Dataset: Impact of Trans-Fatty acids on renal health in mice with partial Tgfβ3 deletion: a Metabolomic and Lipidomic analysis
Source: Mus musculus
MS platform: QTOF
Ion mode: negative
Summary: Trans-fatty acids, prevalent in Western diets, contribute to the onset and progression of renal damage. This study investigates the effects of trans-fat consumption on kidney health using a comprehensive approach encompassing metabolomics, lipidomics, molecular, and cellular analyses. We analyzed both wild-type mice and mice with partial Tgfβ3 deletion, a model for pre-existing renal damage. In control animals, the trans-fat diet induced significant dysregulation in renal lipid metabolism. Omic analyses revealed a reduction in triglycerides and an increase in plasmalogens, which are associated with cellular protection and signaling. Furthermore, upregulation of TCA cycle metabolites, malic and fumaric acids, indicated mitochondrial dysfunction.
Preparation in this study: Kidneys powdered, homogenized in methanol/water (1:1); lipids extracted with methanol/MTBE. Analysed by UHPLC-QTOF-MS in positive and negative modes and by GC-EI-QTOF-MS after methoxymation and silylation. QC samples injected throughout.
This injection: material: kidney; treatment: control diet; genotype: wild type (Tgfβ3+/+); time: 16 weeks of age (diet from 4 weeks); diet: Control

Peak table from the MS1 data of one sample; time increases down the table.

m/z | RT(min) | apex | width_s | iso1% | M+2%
344.979 | 32.84 | 1.3e3 | 33 | - | -
213.916 | 32.84 | 1.2e3 | 22 | - | -
452.922 | 32.86 | 1.6e3 | 16 | - | -
236.929 | 32.86 | 1.2e3 | 20 | - | -
371.900 | 32.86 | 1.1e3 | 21 | - | -
316.948 | 32.87 | 3.8e3 | 16 | - | -
712.959 | 32.87 | 1.5e3 | 167 | - | -
812.951 | 32.87 | 1.2e3 | 93 | - | -
924.936 | 32.87 | 1.1e3 | 659 | - | -
734.824 | 32.87 | 1.1e3 | 22 | - | -
412.982 | 32.87 | 1.0e3 | 42 | - | -
428.977 | 32.87 | 1.0e3 | 33 | - | -
444.972 | 32.89 | 3.2e3 | 40 | - | -
394.976 | 32.89 | 2.5e3 | 38 | - | -
1045.935 | 32.89 | 1.1e3 | 154 | - | -
462.976 | 32.89 | 1.1e3 | 38 | - | -
439.887 | 32.89 | 1.0e3 | 25 | - | -
666.837 | 32.91 | 1.2e3 | 27 | - | -
404.976 | 32.91 | 1.1e3 | 25 | - | -
481.973 | 32.92 | 4.3e3 | 42 | - | -
531.970 | 32.92 | 3.6e3 | 58 | - | -
542.966 | 32.92 | 3.2e3 | 64 | - | -
188.933 | 32.92 | 2.0e3 | 7 | - | -
520.909 | 32.92 | 1.5e3 | 27 | - | -
500.977 | 32.92 | 1.3e3 | 44 | - | -
196.922 | 32.92 | 1.0e3 | 37 | - | -
806.966 | 32.92 | 1.0e3 | 39 | - | -
612.966 | 32.94 | 2.0e3 | 51 | - | -
588.896 | 32.94 | 1.4e3 | 15 | - | -
250.145 | 32.94 | 1.0e3 | 18 | - | -
532.864 | 32.96 | 1.1e3 | 34 | - | -
464.879 | 32.97 | 1.8e3 | 35 | - | -
408.844 | 32.97 | 1.7e3 | 33 | - | -
136.894 | 32.97 | 1.6e3 | 34 | - | -
746.780 | 32.97 | 1.2e3 | 35 | - | -
856.947 | 32.97 | 1.0e3 | 97 | - | -
805.984 | 32.99 | 3.4e3 | 856 | - | -
194.924 | 32.99 | 3.3e3 | 36 | - | -
800.956 | 32.99 | 1.5e3 | 72 | - | -
726.963 | 32.99 | 1.4e3 | 76 | - | -
600.853 | 32.99 | 1.2e3 | 30 | - | -
926.948 | 32.99 | 1.1e3 | 91 | - | -
344.858 | 33.01 | 1.4e3 | 5 | - | -
680.793 | 33.01 | 1.4e3 | 32 | - | -
395.899 | 33.01 | 1.0e3 | 19 | - | -
148.918 | 33.04 | 3.5e3 | 36 | - | -
262.912 | 33.04 | 1.6e3 | 91 | - | -
842.884 | 33.04 | 1.0e3 | 24 | - | -
678.794 | 33.06 | 1.6e3 | 35 | - | -
676.966 | 33.06 | 1.5e3 | 76 | - | -
748.779 | 33.06 | 1.2e3 | 30 | - | -
614.804 | 33.06 | 1.0e3 | 29 | - | -
474.834 | 33.07 | 3.0e3 | 37 | - | -
612.806 | 33.07 | 1.7e3 | 32 | - | -
148.940 | 33.07 | 1.6e3 | 35 | - | -
610.806 | 33.07 | 1.5e3 | 35 | - | -
476.832 | 33.09 | 2.9e3 | 35 | - | -
776.959 | 33.09 | 1.5e3 | 82 | - | -
690.750 | 33.09 | 1.4e3 | 35 | - | -
480.825 | 33.09 | 1.2e3 | 29 | - | -
758.737 | 33.09 | 1.1e3 | 32 | - | -
398.887 | 33.11 | 2.5e3 | 36 | - | -
826.956 | 33.11 | 1.3e3 | 230 | - | -
444.902 | 33.11 | 1.0e3 | 11 | - | -
106.927 | 33.12 | 1.9e3 | 38 | - | -
546.817 | 33.12 | 1.3e3 | 33 | - | -
341.861 | 33.12 | 1.1e3 | 28 | - | -
442.910 | 33.12 | 1.0e3 | 23 | - | -
88.945 | 33.14 | 1.6e3 | 38 | - | -
595.966 | 33.14 | 1.6e3 | 59 | - | -
956.965 | 33.14 | 1.3e3 | 941 | - | -
118.874 | 33.14 | 1.0e3 | 19 | - | -
544.820 | 33.16 | 2.2e3 | 30 | - | -
326.878 | 33.16 | 2.2e3 | 37 | - | -
692.894 | 33.16 | 1.3e3 | 25 | - | -
214.913 | 33.17 | 2.0e3 | 28 | - | -
592.902 | 33.17 | 1.5e3 | 26 | - | -
792.951 | 33.17 | 1.5e3 | 381 | - | -
542.905 | 33.17 | 1.5e3 | 25 | - | -
116.879 | 33.17 | 1.3e3 | 24 | - | -
742.891 | 33.17 | 1.2e3 | 29 | - | -
208.870 | 33.17 | 1.2e3 | 26 | - | -
826.723 | 33.17 | 1.1e3 | 29 | - | -
130.940 | 33.19 | 3.7e3 | 85 | - | -
795.719 | 33.19 | 1.7e3 | 39 | - | -
762.956 | 33.19 | 1.4e3 | 73 | - | -
792.888 | 33.19 | 1.3e3 | 27 | - | -
492.908 | 33.19 | 1.3e3 | 22 | - | -
325.905 | 33.19 | 1.2e3 | 75 | - | -
892.943 | 33.19 | 1.0e3 | 40 | - | -
622.764 | 33.21 | 1.5e3 | 34 | 41 | -
642.898 | 33.21 | 1.4e3 | 27 | - | -
393.894 | 33.21 | 1.2e3 | 37 | - | -
876.952 | 33.21 | 1.1e3 | 117 | - | -
296.870 | 33.21 | 1.0e3 | 30 | - | -
351.904 | 33.22 | 2.6e3 | 38 | - | -
147.893 | 33.22 | 2.0e3 | 41 | - | -
478.829 | 33.22 | 1.9e3 | 30 | - | -
206.874 | 33.22 | 1.6e3 | 29 | - | -
132.934 | 33.22 | 1.4e3 | 32 | - | -
